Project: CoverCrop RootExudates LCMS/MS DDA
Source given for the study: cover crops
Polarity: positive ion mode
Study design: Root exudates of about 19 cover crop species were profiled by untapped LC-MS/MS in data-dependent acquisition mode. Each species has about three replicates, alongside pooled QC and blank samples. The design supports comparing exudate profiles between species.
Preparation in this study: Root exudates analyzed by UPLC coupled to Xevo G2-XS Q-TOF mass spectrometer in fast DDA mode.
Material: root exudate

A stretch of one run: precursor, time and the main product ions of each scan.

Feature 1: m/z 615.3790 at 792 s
101.0964 -- 323
126.1401 -- 584
133.0850 -- 369
133.0950 -- 999
143.1118 -- 430
183.1288 -- 369
186.0524 -- 338
302.0059 -- 323
304.2168 -- 323
310.2841 -- 307
332.1970 -- 846
441.2461 -- 384
442.1876 -- 369
492.2847 -- 277
542.4354 -- 292
559.3480 -- 292
571.4728 -- 277
574.5747 -- 846
587.5886 -- 338

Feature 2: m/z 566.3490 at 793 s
108.0800 -- 726
140.1480 -- 938
184.1774 -- 545
252.1944 -- 606
265.1389 -- 999
265.1939 -- 545
280.9440 -- 606
337.2929 -- 545
384.8639 -- 545
441.7940 -- 696
443.8054 -- 606
485.4057 -- 545
490.2369 -- 726
493.1689 -- 575
504.8293 -- 757
522.5009 -- 606
530.3142 -- 787
556.1506 -- 545

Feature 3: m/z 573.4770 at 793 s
69.0697 -- 250
73.0283 -- 237
113.0644 -- 434
133.0850 -- 263
135.0818 -- 237
155.1103 -- 250
219.0175 -- 289
221.2178 -- 250
227.2098 -- 999
261.0499 -- 250
277.2646 -- 263
389.1055 -- 263
407.3287 -- 289
431.9073 -- 250
441.4346 -- 605
447.2950 -- 263
447.3414 -- 263
483.3458 -- 263
516.2357 -- 263
537.4005 -- 237
555.5043 -- 237
556.5794 -- 329
564.3771 -- 250

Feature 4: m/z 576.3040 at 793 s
117.0901 -- 339
137.1350 -- 500
265.2584 -- 393
282.2155 -- 339
321.2788 -- 767
334.2112 -- 321
355.0811 -- 482
395.3680 -- 500
441.1648 -- 375
516.2305 -- 410
531.4297 -- 643
532.2923 -- 357
541.5018 -- 339
544.3725 -- 999
557.4252 -- 321
559.3621 -- 410

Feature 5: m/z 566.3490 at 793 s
105.0700 -- 339
129.0723 -- 471
227.1872 -- 622
227.2064 -- 377
237.1424 -- 528
287.2675 -- 339
301.0743 -- 622
359.0530 -- 377
382.2820 -- 358
401.3155 -- 999
427.3577 -- 377
441.7971 -- 622
443.8061 -- 886
483.3434 -- 339
506.4360 -- 829
510.4512 -- 358
522.2990 -- 339
525.3192 -- 415

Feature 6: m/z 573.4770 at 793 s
117.0931 -- 697
206.1094 -- 380
223.0444 -- 401
243.9708 -- 401
273.9851 -- 570
283.1742 -- 380
301.9905 -- 401
314.9360 -- 422
331.2102 -- 507
347.1791 -- 380
384.3992 -- 507
389.2596 -- 465
516.2284 -- 999
516.2428 -- 444
517.2479 -- 528
520.2244 -- 782
533.3296 -- 401

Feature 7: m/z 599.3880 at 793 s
83.0859 -- 559
133.0820 -- 333
133.0874 -- 566
157.1176 -- 480
177.1223 -- 380
223.1244 -- 400
259.1340 -- 360
291.2458 -- 500
295.1534 -- 400
327.2468 -- 440
328.2296 -- 480
330.1318 -- 360
339.1854 -- 659
346.2363 -- 400
380.3429 -- 420
415.2527 -- 360
421.3560 -- 599
430.3221 -- 440
512.3388 -- 999
516.2351 -- 360
554.3810 -- 440
559.2156 -- 420
560.3774 -- 460
561.4266 -- 500
562.3658 -- 559
563.3988 -- 360
582.5693 -- 739

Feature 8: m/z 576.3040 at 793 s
57.0686 -- 425
118.0955 -- 595
121.1014 -- 531
155.0183 -- 999
250.1930 -- 425
253.1412 -- 829
321.2922 -- 382
365.1752 -- 489
435.7837 -- 553
494.7855 -- 595
505.2274 -- 531

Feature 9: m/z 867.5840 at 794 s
116.1055 -- 53
213.1147 -- 61
264.2098 -- 56
394.1799 -- 94
448.8552 -- 70
450.3282 -- 56
457.2068 -- 53
532.9595 -- 105
538.2248 -- 88
565.0625 -- 56
565.9374 -- 59
573.1730 -- 53
608.3471 -- 53
615.4073 -- 102
654.8638 -- 59
786.9474 -- 59
822.5417 -- 56
831.6119 -- 64
848.7944 -- 105
853.6664 -- 56
853.9973 -- 53
867.5869 -- 999

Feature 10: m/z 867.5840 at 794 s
109.0943 -- 43
115.0732 -- 41
145.0995 -- 43
186.1159 -- 49
289.1703 -- 47
291.2131 -- 100
417.2246 -- 41
455.3436 -- 41
506.5714 -- 38
515.0811 -- 64
600.4570 -- 43
722.5901 -- 70
726.4678 -- 43
732.1615 -- 51
751.0052 -- 38
783.9995 -- 38
807.5669 -- 45
826.5537 -- 41
832.9937 -- 38
867.5828 -- 999

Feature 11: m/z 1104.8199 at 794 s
117.1004 -- 999
227.1999 -- 295
549.4917 -- 655
685.5555 -- 541
864.3975 -- 459
921.5368 -- 410
958.8548 -- 835
1019.8792 -- 295
1038.2024 -- 524
1045.6890 -- 311
1087.8054 -- 360
1089.6796 -- 393

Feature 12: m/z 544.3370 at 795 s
93.0694 -- 757
151.1045 -- 545
209.1207 -- 605
231.1196 -- 666
265.1052 -- 575
275.1130 -- 605
340.2528 -- 545
360.1502 -- 726
405.3357 -- 999
418.3346 -- 969
463.2317 -- 817
476.2565 -- 545
476.3014 -- 545
479.2208 -- 938
499.2926 -- 636
504.3020 -- 545
534.4935 -- 666
